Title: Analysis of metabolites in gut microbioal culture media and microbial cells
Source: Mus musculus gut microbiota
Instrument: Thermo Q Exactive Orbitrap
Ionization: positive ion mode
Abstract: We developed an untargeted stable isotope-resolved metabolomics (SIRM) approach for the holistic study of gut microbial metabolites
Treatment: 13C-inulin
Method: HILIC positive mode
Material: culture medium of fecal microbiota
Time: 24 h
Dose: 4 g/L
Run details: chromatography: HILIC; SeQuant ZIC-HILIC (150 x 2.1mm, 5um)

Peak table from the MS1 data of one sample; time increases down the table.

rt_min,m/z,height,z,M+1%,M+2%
3.91,132.0114,1.3e6,-,-,-
3.91,267.1335,1.3e6,-,-,-
3.91,70.0650,1.3e6,-,-,-
3.91,210.1122,1.0e6,-,-,-
3.91,160.0971,9.5e5,-,-,-
3.91,193.0632,9.5e5,-,-,-
3.91,290.1434,8.3e5,-,-,-
3.91,355.2624,8.2e5,-,-,-
3.91,288.1339,8.1e5,-,-,-
3.93,234.0354,8.1e6,-,-,-
3.93,243.1335,6.6e6,1,16,-
3.93,175.0162,4.8e6,-,-,-
3.93,260.0517,4.2e6,-,-,-
3.93,312.1911,4.2e6,-,-,-
3.93,440.2493,3.7e6,-,-,-
3.93,367.2165,3.5e6,1,23,-
3.93,251.1135,3.4e6,-,-,-
3.93,399.1970,3.2e6,-,-,-
3.93,274.1123,3.1e6,-,-,-
3.93,176.0287,3.1e6,-,-,-
3.93,146.0826,3.0e6,-,-,-
3.93,435.2001,2.8e6,-,-,-
3.93,74.0607,2.7e6,-,-,-
3.93,159.1214,2.6e6,-,-,-
3.93,444.2550,2.2e6,-,-,-
3.93,330.1653,2.1e6,-,-,-
3.93,206.0847,1.9e6,-,-,-
3.93,174.0219,1.7e6,-,-,-
3.93,180.0401,1.6e6,-,-,-
3.93,483.2913,1.6e6,-,-,-
3.93,233.0320,1.5e6,-,-,-
3.93,151.0613,1.4e6,-,-,-
3.93,231.0253,1.3e6,-,-,-
3.93,434.1967,1.3e6,-,-,-
3.93,172.0061,1.2e6,-,-,-
3.93,272.1235,1.2e6,-,-,-
3.93,401.2487,1.2e6,-,-,-
3.93,188.0478,1.2e6,-,-,-
3.93,148.0699,1.1e6,-,-,-
3.93,192.0687,9.8e5,-,-,-
3.93,429.2616,9.5e5,-,-,-
3.93,213.0691,9.4e5,-,-,-
3.93,288.1004,8.7e5,-,-,-
3.93,150.0579,8.7e5,-,-,-
3.95,147.0858,5.1e6,-,-,-
3.95,177.0407,3.6e6,-,-,-
3.95,249.1139,2.9e6,-,-,-
3.95,115.0318,2.2e6,-,-,-
3.95,226.0473,2.1e6,-,-,-
3.95,285.0840,2.0e6,-,-,-
3.95,194.0754,1.9e6,-,-,-
3.95,132.0388,1.7e6,-,-,-
3.95,185.0707,1.3e6,-,-,-
3.95,161.0370,1.3e6,-,-,-
3.95,120.0389,1.3e6,-,-,-
3.95,87.0549,1.1e6,-,-,-
3.95,180.0469,1.0e6,-,-,-
3.95,383.2385,9.4e5,-,-,-
3.98,215.1024,2.0e6,-,-,-
3.98,214.9940,1.3e6,-,-,-
4.00,162.1048,1.4e6,-,-,-
4.00,184.1079,1.4e6,-,-,-
4.00,132.0959,8.8e5,-,-,-
4.02,133.0421,8.2e6,-,-,-
4.02,149.0459,6.2e6,-,-,-
4.02,219.1238,3.1e6,-,-,-
4.02,151.0806,2.6e6,-,-,-
4.02,133.0227,2.0e6,-,-,-
4.02,153.0873,1.8e6,-,-,-
4.02,449.2049,1.8e6,-,-,-
4.02,152.0840,1.5e6,-,-,-
4.02,121.0875,1.4e6,-,-,-
4.02,131.0161,1.3e6,-,-,-
4.02,222.0794,1.3e6,-,-,-
4.02,139.0978,1.2e6,-,-,-
4.02,245.0586,1.1e6,-,-,-
4.02,194.0921,1.1e6,-,-,-
4.02,154.0906,1.0e6,-,-,-
4.02,192.0145,9.4e5,-,-,-
4.02,104.0442,8.7e5,-,-,-
4.05,271.1070,2.5e6,-,-,-
4.05,179.0392,9.3e5,-,-,-
4.05,210.0870,8.5e5,-,-,-
4.07,237.1229,7.3e6,1,14,-
4.07,442.2390,4.1e6,-,-,-
4.07,203.1388,3.1e6,-,-,-
4.07,187.1074,2.2e6,-,-,-
4.07,89.1079,9.8e5,-,-,-
4.07,309.1640,8.3e5,-,-,-
4.07,242.1600,8.2e5,-,-,-
4.10,228.1703,7.6e6,1,14,8
4.10,226.0199,6.0e6,-,-,-
4.10,212.0948,5.6e6,-,-,-
4.10,399.2332,5.3e6,-,-,-
4.10,115.0414,5.0e6,-,-,-
4.10,350.1703,4.6e6,1,21,-
4.10,343.1969,4.0e6,1,13,-
4.10,210.1063,2.3e6,-,-,-
4.10,398.2298,2.3e6,-,-,-
4.10,113.0348,2.3e6,-,-,-
4.10,236.1051,2.3e6,-,-,-
4.10,310.1673,2.0e6,-,-,-
4.10,446.1606,1.9e6,-,-,-
4.10,232.1836,1.8e6,-,-,-
4.10,237.1431,1.8e6,-,-,-
4.10,116.0448,1.7e6,-,-,-
4.10,132.0967,1.4e6,-,-,-
4.10,340.1970,1.3e6,-,-,-
4.10,249.0979,1.3e6,-,-,-
4.10,236.1399,1.1e6,-,-,-
4.10,534.2661,1.1e6,-,-,-
4.10,453.2453,9.6e5,-,-,-
4.10,134.1175,9.3e5,-,-,-
4.10,281.1603,9.2e5,-,-,-
4.10,238.1465,8.5e5,-,-,-
4.10,200.0373,8.1e5,-,-,-
4.12,447.1638,6.7e6,-,-,-
4.12,130.0651,1.5e6,-,-,-
4.12,140.0817,1.2e6,-,-,-
4.12,221.0955,1.1e6,-,-,-
4.12,258.1445,1.1e6,-,-,-
4.12,258.1233,8.6e5,-,-,-
4.14,430.2390,4.3e6,-,-,-
4.14,147.1029,1.7e6,-,-,-
4.14,173.0378,1.7e6,-,-,-
4.14,186.0759,1.5e6,-,-,-
4.14,320.1809,1.5e6,-,-,-
4.14,222.1076,1.4e6,-,-,-
4.14,148.1062,1.3e6,-,-,-
4.14,465.1742,8.1e5,-,-,-
4.17,260.1600,8.1e6,1,11,-
4.17,242.1131,7.6e6,1,12,-
4.17,253.1178,7.2e6,1,14,-
4.17,230.1317,7.0e6,1,15,10
4.17,155.0813,6.7e6,-,-,-
4.17,195.0762,6.3e6,1,18,-
4.17,261.0900,6.1e6,1,12,-
4.17,199.0533,5.2e6,-,-,-
4.17,228.1250,5.0e6,-,-,-
4.17,185.0918,4.8e6,-,-,-
4.17,272.1599,4.6e6,1,10,-
4.17,165.9990,4.2e6,-,-,-
4.17,286.1392,3.8e6,-,-,-
4.17,236.0510,3.7e6,-,-,-
4.17,223.1112,3.6e6,-,-,-
4.17,397.1814,3.6e6,-,-,-
4.17,427.2198,3.5e6,-,-,-
4.17,211.1074,3.0e6,-,-,-
4.17,167.0814,2.8e6,-,-,-
4.17,241.1291,2.8e6,-,-,-
4.17,366.1766,2.7e6,-,-,-
4.17,178.0715,2.6e6,-,-,-
4.17,144.1018,2.4e6,-,-,-
4.17,295.1396,2.3e6,-,-,-
4.17,224.1141,2.2e6,-,-,-
4.17,276.1548,2.2e6,-,-,-
4.17,429.2351,2.0e6,-,-,-
4.17,221.1039,1.9e6,-,-,-
4.17,357.2124,1.8e6,-,-,-
4.17,197.0919,1.8e6,-,-,-
4.17,225.0803,1.8e6,-,-,-
4.17,201.1231,1.8e6,-,-,-
4.17,241.0750,1.8e6,-,-,-
4.17,121.0397,1.7e6,-,-,-
4.17,396.1778,1.7e6,-,-,-
4.17,236.0678,1.6e6,-,-,-
4.17,400.2084,1.6e6,-,-,-
4.17,245.1491,1.6e6,-,-,-
4.17,467.2260,1.6e6,-,-,-
4.17,369.1759,1.6e6,-,-,-
4.17,199.9866,1.6e6,-,-,-
4.17,280.1286,1.5e6,-,-,-
4.17,355.2158,1.5e6,-,-,-
4.17,270.0456,1.5e6,-,-,-
4.17,238.1068,1.4e6,-,-,-
4.17,233.0410,1.4e6,-,-,-
4.17,139.0500,1.3e6,-,-,-
4.17,100.0219,1.3e6,-,-,-
4.17,183.1126,1.2e6,-,-,-
4.17,357.1759,1.2e6,-,-,-
4.17,712.3857,1.2e6,-,-,-
4.17,306.2016,1.2e6,-,-,-
4.17,202.0634,1.1e6,-,-,-
4.17,231.0794,1.1e6,-,-,-
4.17,283.1394,1.1e6,-,-,-
4.17,247.0743,1.1e6,-,-,-
4.17,206.1300,9.2e5,-,-,-
4.17,294.1441,8.9e5,-,-,-
4.17,510.2873,8.9e5,-,-,-
4.17,196.0967,8.5e5,-,-,-
4.17,224.0772,8.5e5,-,-,-
4.17,251.1055,8.2e5,-,-,-
4.17,265.1212,8.1e5,-,-,-
4.19,175.1076,7.3e6,-,-,-
4.19,246.1444,6.7e6,1,12,-
4.19,158.0811,6.6e6,1,11,-
4.19,229.1180,6.0e6,-,-,-
4.19,124.0394,5.9e6,-,-,-
4.19,205.0639,4.9e6,1,10,-
4.19,130.0595,4.9e6,-,-,-
4.19,475.2211,4.9e6,1,19,-
4.19,128.0706,4.5e6,-,-,-
4.19,445.1479,4.4e6,-,-,-
4.19,128.0528,3.7e6,-,-,-
4.19,269.0408,3.6e6,-,-,-
4.19,813.4329,3.2e6,1,45,-
4.19,202.0530,2.9e6,-,-,-
4.19,260.1024,2.4e6,-,-,-
4.19,185.0376,2.4e6,-,-,-
4.19,129.1023,2.3e6,-,-,-
4.19,173.1283,2.2e6,-,-,-
4.19,306.1653,2.2e6,-,-,-
4.19,215.1023,2.1e6,-,-,-
4.19,228.0798,2.1e6,-,-,-
4.19,188.0476,2.0e6,-,-,-
4.19,297.1462,1.9e6,-,-,-
4.19,127.0494,1.7e6,-,-,-
4.19,176.0478,1.6e6,-,-,-
4.19,207.0704,1.5e6,-,-,-
4.19,203.1024,1.5e6,-,-,-
4.19,224.1389,1.4e6,-,-,-
4.19,444.1446,1.4e6,-,-,-
4.19,316.1496,1.3e6,-,-,-
4.19,192.0687,1.3e6,-,-,-
4.19,171.0221,1.1e6,-,-,-
4.19,181.0967,1.1e6,-,-,-
4.19,270.1091,1.1e6,-,-,-
4.19,157.0970,1.1e6,-,-,-
4.19,567.1339,9.7e5,-,-,-
4.19,340.1496,9.3e5,-,-,-
4.19,340.1858,9.1e5,-,-,-
4.19,321.2011,8.9e5,-,-,-
4.19,456.2077,8.7e5,-,-,-
4.19,286.0849,8.5e5,-,-,-
4.19,217.1180,8.4e5,-,-,-
4.21,163.0526,7.2e6,-,-,-
4.21,160.0425,4.8e6,1,14,-
4.21,247.1073,2.4e6,-,-,-
4.21,74.0518,2.3e6,-,-,-
4.21,162.0492,2.0e6,-,-,-
4.21,225.1173,1.8e6,-,-,-
4.21,119.0355,1.5e6,-,-,-
4.21,172.0970,1.4e6,-,-,-
4.21,136.0755,1.2e6,-,-,-
4.21,162.1033,1.2e6,-,-,-
4.21,117.0474,1.1e6,-,-,-
4.21,165.1046,8.7e5,-,-,-
4.24,309.1472,2.9e6,-,-,-
4.24,312.1571,2.5e6,1,19,-
4.24,185.1282,2.2e6,-,-,-
4.24,151.0865,1.8e6,-,-,-
4.24,206.1220,1.0e6,-,-,-
4.26,99.0556,7.5e6,-,-,-
4.26,311.1538,6.2e6,-,-,-
4.26,81.0453,4.9e6,-,-,-
4.26,118.0323,4.7e6,-,-,-
4.26,272.1169,4.1e6,-,-,-
4.26,550.2606,2.5e6,1,29,-
4.26,211.1186,2.4e6,-,-,-
4.26,268.1034,2.3e6,-,-,-
4.26,62.0519,1.9e6,-,-,-
4.26,195.1124,1.5e6,-,-,-
4.26,271.1135,1.4e6,-,-,-
4.26,254.0705,1.4e6,-,-,-
4.26,167.0562,1.2e6,-,-,-
4.26,182.0556,1.0e6,-,-,-
4.26,206.0807,1.0e6,-,-,-
4.26,222.1726,9.6e5,-,-,-
4.26,186.1234,9.4e5,-,-,-
4.26,174.0759,9.2e5,-,-,-
4.26,568.3075,9.0e5,-,-,-
4.29,256.0770,7.6e6,1,13,10
4.29,183.0333,5.3e6,-,-,-
4.29,179.0560,4.6e6,-,-,-
4.29,213.0866,4.5e6,-,-,-
4.29,253.0670,4.1e6,-,-,-
4.29,146.0809,1.9e6,-,-,-
4.29,132.0965,1.7e6,-,-,-
4.29,184.0367,1.7e6,-,-,-
4.29,257.0695,1.7e6,-,-,-
4.29,310.1506,1.7e6,-,-,-
4.29,186.0434,1.7e6,-,-,-
4.29,331.1967,1.3e6,-,-,-
4.29,207.0876,1.1e6,-,-,-
4.29,72.0451,1.0e6,-,-,-
4.29,196.0093,9.9e5,-,-,-
4.29,129.0659,8.8e5,-,-,-
4.29,132.1085,8.3e5,-,-,-
4.29,75.0551,8.2e5,-,-,-
4.33,151.0613,5.5e6,1,19,-
4.33,221.0917,4.1e6,1,15,-
4.33,88.0220,1.6e6,-,-,-
4.33,224.0914,1.2e6,-,-,-
4.33,253.1289,1.1e6,-,-,-
4.36,87.1003,3.8e6,-,-,-
4.36,135.1118,1.8e6,-,-,-
4.36,278.1129,1.6e6,-,-,-
4.36,181.0715,1.4e6,-,-,-
4.36,148.0966,1.1e6,-,-,-
4.36,213.0351,9.5e5,-,-,-
4.38,292.1285,4.6e6,1,17,-
4.38,115.0867,4.5e6,-,-,-
4.38,132.1060,1.9e6,-,-,-
4.38,137.0705,1.3e6,-,-,-
4.40,291.1543,3.0e6,1,18,-
4.40,247.1209,2.0e6,-,-,-
4.40,210.1001,1.2e6,-,-,-
4.40,184.0424,9.3e5,-,-,-
4.40,159.0575,9.1e5,-,-,-
4.40,244.1110,8.7e5,-,-,-
4.43,158.0922,2.6e6,-,-,-
4.43,152.0341,1.1e6,-,-,-
4.43,139.0762,8.5e5,-,-,-
4.43,136.0553,8.1e5,-,-,-
4.45,319.1620,1.3e6,-,-,-
4.48,173.0918,3.8e6,-,-,-
4.48,141.0715,9.6e5,-,-,-
4.48,365.2051,8.4e5,-,-,-
4.48,158.0269,8.4e5,-,-,-
4.50,362.1947,8.3e5,-,-,-
4.52,88.0220,7.4e6,-,-,-
4.52,403.2282,1.7e6,-,-,-
4.52,119.0631,9.0e5,-,-,-
4.52,137.0456,8.9e5,-,-,-
4.52,363.1980,8.3e5,-,-,-
4.55,217.0638,5.0e6,1,10,-
4.55,162.0581,4.9e6,1,13,-
4.55,74.0971,3.7e6,-,-,-
4.55,153.0656,2.2e6,-,-,-
4.55,183.0913,2.2e6,-,-,-
4.55,253.1944,1.0e6,-,-,-
4.55,151.1227,1.0e6,-,-,-
4.57,164.0648,4.9e6,-,-,-
4.57,212.0736,3.1e6,-,-,-
4.57,240.1909,2.3e6,-,-,-
4.57,526.1952,1.4e6,1,28,-
4.57,167.0640,1.2e6,-,-,-
4.59,100.0396,2.3e6,-,-,-
4.62,135.1119,2.6e6,-,-,-
4.62,343.1604,1.2e6,-,-,-
4.62,117.0660,1.2e6,-,-,-
4.62,146.1174,9.7e5,-,-,-
4.64,196.0826,8.5e5,-,-,-
4.67,136.0227,4.1e6,-,-,-
4.67,180.0509,1.9e6,-,-,-
4.67,177.0407,1.6e6,-,-,-
4.67,201.0993,8.8e5,-,-,-
4.67,331.1366,8.1e5,-,-,-
4.69,170.0855,5.4e6,-,-,-
4.69,171.0888,2.2e6,-,-,-
4.69,172.0922,2.0e6,-,-,-
4.69,215.0926,1.9e6,1,8,-
4.71,358.1962,2.6e6,1,23,-
4.71,143.0813,2.4e6,-,-,-
4.71,149.1015,2.1e6,-,-,-
4.71,242.1129,1.5e6,-,-,-
4.71,586.2858,1.3e6,1,32,-
4.74,186.0870,4.3e6,-,-,-
4.74,169.0605,3.5e6,1,10,-
4.74,515.2455,3.0e6,-,-,-
4.74,89.0254,1.9e6,-,-,-
4.74,132.0967,1.8e6,-,-,-
4.74,604.2961,1.7e6,1,37,-
4.74,514.2422,1.3e6,-,-,-
4.74,202.1071,1.3e6,-,-,-
4.74,209.1305,1.2e6,-,-,-
4.74,532.1620,9.4e5,-,-,-
4.76,229.0637,5.2e6,1,8,-
4.76,178.0982,2.6e6,-,-,-
4.76,343.1969,2.2e6,1,18,-
4.76,176.0477,1.9e6,-,-,-
4.76,347.1916,1.6e6,-,-,-
4.76,402.1682,1.4e6,-,-,-
4.78,397.2184,6.6e6,1,18,-
4.78,225.0802,3.0e6,-,-,-
4.78,488.2433,2.2e6,-,-,-
4.78,358.1598,9.0e5,-,-,-
4.81,505.1601,7.3e6,-,-,-
4.81,176.0373,5.8e6,-,-,-
4.81,578.2805,4.8e6,1,33,-
4.81,272.1598,3.9e6,1,10,-
4.81,289.0781,3.4e6,1,21,-
4.81,215.1127,3.2e6,-,-,-
4.81,181.0431,3.1e6,-,-,-
4.81,90.0554,3.1e6,-,-,-
4.81,593.2667,2.7e6,1,26,-
4.81,86.0606,2.7e6,-,-,-
4.81,132.0656,2.6e6,-,-,-
4.81,504.1567,2.5e6,-,-,-
4.81,284.0614,2.4e6,-,-,-
4.81,299.1722,2.2e6,-,-,-
4.81,272.1234,2.1e6,-,-,-
4.81,251.1149,2.1e6,-,-,-
4.81,230.0478,2.0e6,-,-,-
4.81,360.2119,1.9e6,-,-,-
4.81,237.0903,1.7e6,-,-,-
4.81,287.1164,1.6e6,-,-,-
4.81,328.1385,1.6e6,-,-,-
4.81,352.1605,1.4e6,-,-,-
4.81,413.2487,1.4e6,-,-,-
